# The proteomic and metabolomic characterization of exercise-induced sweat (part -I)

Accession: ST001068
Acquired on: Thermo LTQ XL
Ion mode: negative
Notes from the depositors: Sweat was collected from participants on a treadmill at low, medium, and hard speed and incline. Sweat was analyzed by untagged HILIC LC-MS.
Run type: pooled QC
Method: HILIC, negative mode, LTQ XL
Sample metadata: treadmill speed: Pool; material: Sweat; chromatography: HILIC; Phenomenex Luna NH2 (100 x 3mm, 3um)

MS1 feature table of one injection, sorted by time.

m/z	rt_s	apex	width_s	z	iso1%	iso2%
113.000	93	2.1e4	1	-	-	-
208.935	161	2.1e4	2	-	-	-
174.041	209	1.9e4	2	-	-	-
212.921	264	1.9e4	2	-	-	-
100.961	378	2.1e4	1	-	-	-
100.962	385	2.1e4	2	-	-	-
109.041	452	2.0e4	2	-	-	-
166.015	453	2.1e4	2	-	-	-
118.051	467	2.1e4	1	-	-	-
109.041	475	1.9e4	3	-	-	-
166.015	483	1.9e4	2	-	-	-
109.041	488	1.9e4	2	-	-	-
107.045	488	1.9e4	2	-	-	-
166.015	497	2.0e4	1	-	-	-
186.794	518	2.0e4	2	-	-	-
166.016	519	2.0e4	4	-	-	-
137.010	520	1.9e4	2	-	-	-
118.051	523	2.0e4	2	-	-	-
158.979	524	1.9e4	2	-	-	-
137.009	539	2.1e4	3	-	-	-
107.026	552	1.9e4	2	-	-	-
186.790	560	2.1e4	2	-	-	-
134.036	572	1.7e4	1	-	-	-
127.016	572	1.5e4	2	-	-	-
107.025	588	2.1e4	4	-	-	-
107.045	605	2.0e4	2	-	-	-
186.800	607	2.1e4	1	-	-	-
135.031	607	2.0e4	3	-	-	-
186.827	607	1.6e4	1	-	-	-
107.026	608	1.9e4	2	-	-	-
186.827	613	2.1e4	2	-	-	-
174.956	614	1.8e4	2	-	-	-
120.058	615	1.9e4	2	-	-	-
137.010	620	1.7e4	3	-	-	-
135.030	625	1.8e4	4	-	-	-
111.021	628	1.8e4	2	-	-	-
166.015	630	1.6e4	2	-	-	-
135.030	631	2.0e4	1	-	-	-
107.036	632	1.6e4	1	-	-	-
166.015	634	2.1e4	1	-	-	-
111.020	636	1.6e4	4	-	-	-
145.053	638	2.1e4	2	-	-	-
166.015	638	2.1e4	5	-	-	-
108.021	639	1.9e4	3	-	-	-
111.021	640	2.0e4	2	-	-	-
145.052	642	2.1e4	2	-	-	-
145.053	645	2.1e4	2	-	-	-
122.036	650	1.7e4	2	-	-	-
120.057	651	1.9e4	3	-	-	-
148.052	653	2.0e4	1	-	-	-
186.811	660	1.9e4	2	-	-	-
115.041	662	1.6e4	1	-	-	-
108.020	662	1.6e4	3	-	-	-
123.021	663	1.9e4	3	-	-	-
125.036	664	2.0e4	3	-	-	-
110.037	666	1.6e4	5	-	-	-
108.021	666	1.9e4	3	-	-	-
135.030	667	1.7e4	3	-	-	-
125.036	667	1.8e4	2	-	-	-
186.813	669	2.1e4	2	-	-	-
123.022	672	1.7e4	2	-	-	-
110.037	673	1.7e4	2	-	-	-
108.021	674	2.0e4	2	-	-	-
186.818	674	1.9e4	2	-	-	-
129.031	675	1.7e4	2	-	-	-
108.021	677	2.1e4	2	-	-	-
148.052	682	1.8e4	2	-	-	-
110.037	682	1.7e4	3	-	-	-
104.036	684	2.0e4	3	-	-	-
108.021	684	2.1e4	4	-	-	-
125.036	685	1.9e4	2	-	-	-
128.053	686	1.9e4	7	-	-	-
186.806	688	2.1e4	2	-	-	-
140.986	688	1.6e4	2	-	-	-
186.815	690	2.0e4	3	-	-	-
123.021	691	1.9e4	2	-	-	-
129.031	691	2.0e4	3	-	-	-
128.054	693	1.7e4	3	-	-	-
104.036	696	2.0e4	3	-	-	-
166.015	696	1.4e4	1	-	-	-
135.031	699	1.9e4	2	-	-	-
123.021	701	1.6e4	2	-	-	-
122.037	704	1.7e4	1	-	-	-
166.015	705	1.5e4	1	-	-	-
120.057	706	1.9e4	6	-	-	-
128.053	709	2.0e4	2	-	-	-
140.987	711	1.8e4	2	-	-	-
128.053	713	1.8e4	2	-	-	-
114.020	714	1.7e4	2	-	-	-
128.055	717	1.7e4	2	-	-	-
107.045	718	1.9e4	2	-	-	-
101.025	719	1.7e4	2	-	-	-
114.020	720	1.6e4	2	-	-	-
134.036	722	1.5e4	2	-	-	-
115.040	723	1.3e4	2	-	-	-
166.015	727	1.7e4	4	-	-	-
135.030	733	1.8e4	3	-	-	-
101.025	733	1.8e4	2	-	-	-
166.015	734	1.7e4	2	-	-	-
186.819	735	1.8e4	1	-	-	-
104.035	740	2.1e4	3	-	-	-
135.031	740	1.9e4	6	-	-	-
136.052	740	1.7e4	3	-	-	-
111.020	743	1.6e4	1	-	-	-
136.052	743	1.7e4	2	-	-	-
109.041	745	2.1e4	4	-	-	-
140.986	748	2.0e4	3	-	-	-
109.041	750	1.6e4	6	-	-	-
140.987	752	1.9e4	3	-	-	-
135.030	753	2.0e4	5	-	-	-
128.054	754	1.6e4	2	-	-	-
101.025	754	1.4e4	1	-	-	-
186.817	755	2.0e4	2	-	-	-
166.014	755	2.0e4	2	-	-	-
104.036	759	2.0e4	2	-	-	-
135.031	761	1.8e4	3	-	-	-
186.821	777	1.6e4	2	-	-	-
115.040	782	2.1e4	2	-	-	-
127.015	783	1.8e4	2	-	-	-
128.960	791	1.7e4	3	-	-	-
135.030	811	1.6e4	2	-	-	-
249.038	818	2.0e4	3	-	-	-
186.791	819	2.1e4	1	-	-	-
193.054	863	2.0e4	2	-	-	-
128.960	874	2.1e4	2	-	-	-
115.041	1035	2.0e4	2	-	-	-
115.041	1105	2.0e4	2	-	-	-
166.015	1121	2.0e4	2	-	-	-
166.017	1140	2.0e4	2	-	-	-
166.014	1265	2.0e4	2	-	-	-
186.791	1284	1.8e4	2	-	-	-
